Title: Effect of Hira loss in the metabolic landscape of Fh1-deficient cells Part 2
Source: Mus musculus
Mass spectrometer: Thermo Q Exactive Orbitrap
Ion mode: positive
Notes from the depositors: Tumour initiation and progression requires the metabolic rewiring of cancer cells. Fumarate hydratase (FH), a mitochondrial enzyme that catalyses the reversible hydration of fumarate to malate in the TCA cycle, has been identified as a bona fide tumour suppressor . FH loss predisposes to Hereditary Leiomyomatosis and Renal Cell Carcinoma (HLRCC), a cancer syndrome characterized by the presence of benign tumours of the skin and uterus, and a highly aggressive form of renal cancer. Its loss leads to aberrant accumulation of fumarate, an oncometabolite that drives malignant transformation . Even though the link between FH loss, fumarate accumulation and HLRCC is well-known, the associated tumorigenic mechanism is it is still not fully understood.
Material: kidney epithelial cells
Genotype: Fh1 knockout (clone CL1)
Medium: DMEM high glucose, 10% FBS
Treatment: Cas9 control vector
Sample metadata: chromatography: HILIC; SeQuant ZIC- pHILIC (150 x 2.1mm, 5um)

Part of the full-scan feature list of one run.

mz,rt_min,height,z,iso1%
184.089,11.82,2.8e5,-,-
171.076,11.82,2.1e5,-,-
191.111,11.82,1.9e5,-,-
170.129,11.82,1.3e5,-,-
234.133,11.82,1.2e5,-,-
293.098,11.84,1.3e6,-,-
187.071,11.84,3.8e5,-,-
105.104,11.84,3.1e5,-,-
814.421,11.84,2.4e5,-,-
688.893,11.84,2.0e5,-,-
212.124,11.84,1.9e5,-,-
235.154,11.84,1.8e5,-,-
263.054,11.84,1.6e5,-,-
311.090,11.84,1.6e5,-,-
279.686,11.84,1.2e5,-,-
212.081,11.86,3.8e5,-,-
235.092,11.86,3.2e5,-,-
746.550,11.86,2.7e5,-,-
519.127,11.86,2.6e5,-,-
395.109,11.86,2.4e5,-,-
157.097,11.86,2.3e5,-,-
106.111,11.86,2.0e5,-,-
82.053,11.86,1.5e5,-,-
138.055,11.89,1.1e6,-,-
423.131,11.89,8.5e5,-,-
422.036,11.89,5.8e5,-,-
819.124,11.89,4.1e5,-,-
104.096,11.89,3.5e5,-,-
123.040,11.89,2.6e5,-,-
746.133,11.89,2.4e5,3,152
790.724,11.89,2.3e5,-,-
104.116,11.89,2.3e5,-,-
234.025,11.89,2.2e5,-,-
746.300,11.89,2.1e5,-,-
193.134,11.89,1.4e5,-,-
630.070,11.91,1.1e6,1,21
104.112,11.91,7.1e5,-,-
114.066,11.91,6.0e5,-,-
405.009,11.91,4.2e5,-,-
215.094,11.91,4.1e5,-,-
144.065,11.91,3.6e5,-,-
415.174,11.91,3.3e5,-,-
168.065,11.91,3.2e5,-,-
104.119,11.91,2.7e5,-,-
104.102,11.91,2.6e5,-,-
813.964,11.91,2.1e5,-,-
187.080,11.91,1.4e5,-,-
126.055,11.91,1.2e5,-,-
404.236,11.93,2.5e5,-,-
790.648,11.93,2.0e5,2,86
826.024,11.93,1.8e5,-,-
332.185,11.93,1.6e5,-,-
401.247,11.93,1.3e5,-,-
195.123,11.95,2.4e5,-,-
136.112,11.95,2.3e5,-,-
212.078,11.97,2.8e5,-,-
652.052,11.97,2.4e5,-,-
814.328,11.97,2.3e5,-,-
104.136,11.97,2.2e5,-,-
790.880,11.97,2.2e5,-,-
112.051,11.97,2.0e5,-,-
212.179,11.97,2.0e5,-,-
283.122,11.97,1.6e5,-,-
129.066,11.97,1.3e5,-,-
288.150,11.97,1.1e5,-,-
615.154,11.99,8.8e5,1,27
324.059,11.99,5.7e5,-,-
342.202,11.99,2.0e5,-,-
163.053,11.99,1.4e5,-,-
262.103,12.01,5.6e5,1,22
274.092,12.01,2.1e5,-,-
766.949,12.01,1.9e5,-,-
142.086,12.01,1.5e5,-,-
87.044,12.01,1.3e5,-,-
204.134,12.03,3.4e5,-,-
111.066,12.03,2.2e5,-,-
688.970,12.03,1.8e5,-,-
813.873,12.03,1.6e5,-,-
767.722,12.03,1.4e5,-,-
213.122,12.03,1.2e5,-,-
150.112,12.03,1.2e5,-,-
146.165,12.05,1.0e6,-,-
330.073,12.05,7.2e5,-,-
767.105,12.05,5.9e5,-,-
122.071,12.05,2.5e5,-,-
104.110,12.07,1.2e6,-,-
450.018,12.07,4.2e5,-,-
814.146,12.07,3.0e5,-,-
895.460,12.07,1.7e5,-,-
256.165,12.07,1.3e5,-,-
639.124,12.09,7.7e5,-,-
104.113,12.09,3.4e5,-,-
349.054,12.09,3.2e5,-,-
131.118,12.09,3.2e5,-,-
104.100,12.09,2.7e5,-,-
746.386,12.09,2.5e5,-,-
104.078,12.09,2.5e5,-,-
104.112,12.09,2.2e5,-,-
212.112,12.09,2.1e5,-,-
137.046,12.09,1.5e5,-,-
